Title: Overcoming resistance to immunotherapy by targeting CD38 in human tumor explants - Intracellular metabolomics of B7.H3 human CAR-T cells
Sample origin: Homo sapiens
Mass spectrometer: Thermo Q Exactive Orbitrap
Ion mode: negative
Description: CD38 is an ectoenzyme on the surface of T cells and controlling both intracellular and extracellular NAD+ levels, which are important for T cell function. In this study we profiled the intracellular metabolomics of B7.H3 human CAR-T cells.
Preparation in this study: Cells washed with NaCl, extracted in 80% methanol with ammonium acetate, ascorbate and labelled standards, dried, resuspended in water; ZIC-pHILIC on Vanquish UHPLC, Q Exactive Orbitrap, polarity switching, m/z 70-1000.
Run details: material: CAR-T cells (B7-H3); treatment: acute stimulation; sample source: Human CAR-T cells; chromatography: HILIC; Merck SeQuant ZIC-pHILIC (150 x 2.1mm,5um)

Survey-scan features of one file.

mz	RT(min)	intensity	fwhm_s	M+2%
802.739	17.89	2.3e6	15	-
666.280	17.89	2.0e6	18	-
686.279	17.89	1.9e6	20	-
613.299	17.89	1.7e6	15	-
294.920	17.89	1.5e6	14	-
190.954	17.89	1.5e6	22	-
897.705	17.91	3.3e6	17	-
758.756	17.91	1.8e6	17	-
789.406	17.91	1.8e6	16	-
560.316	17.91	1.5e6	16	-
228.943	17.91	1.4e6	24	-
140.978	17.95	1.8e7	5	-
838.059	17.95	1.8e6	22	-
666.781	17.95	1.4e6	15	-
408.854	18.18	1.4e6	12	-
100.985	18.20	2.2e7	6	-
350.870	18.20	5.2e6	10	5
416.841	18.20	4.4e6	10	6
456.834	18.20	2.1e6	9	9
94.980	18.22	1.1e7	20	-
244.905	18.22	9.0e6	13	6
310.877	18.22	6.2e6	12	7
204.913	18.26	8.2e6	14	7
178.934	18.28	5.9e6	14	1
138.941	18.28	3.2e6	16	-
432.815	18.28	1.9e6	11	11
182.931	18.30	2.8e6	16	7
326.851	18.30	2.4e6	17	13
366.844	18.30	1.8e6	13	13
94.980	18.32	1.1e7	12	-
260.879	18.32	3.4e6	15	15
220.887	18.34	5.0e6	15	15
95.985	18.34	2.3e6	19	-
116.959	18.36	8.7e6	19	7
160.949	18.38	3.9e6	17	-
139.975	18.38	3.1e6	19	-
94.980	18.58	1.5e7	18	-
100.985	18.58	6.9e6	6	-
94.980	18.86	1.1e7	10	-
94.980	18.92	1.6e7	6	-
100.985	19.12	1.7e6	15	-
94.980	19.21	1.1e7	13	-
162.960	19.67	6.0e6	5	-
228.931	19.67	4.5e6	5	1
400.868	19.67	3.3e6	5	-
334.896	19.67	2.9e6	5	-
268.924	19.67	1.9e6	5	-
294.903	19.67	1.5e6	5	-
100.985	19.69	2.6e6	25	-
94.980	19.75	1.2e7	15	-
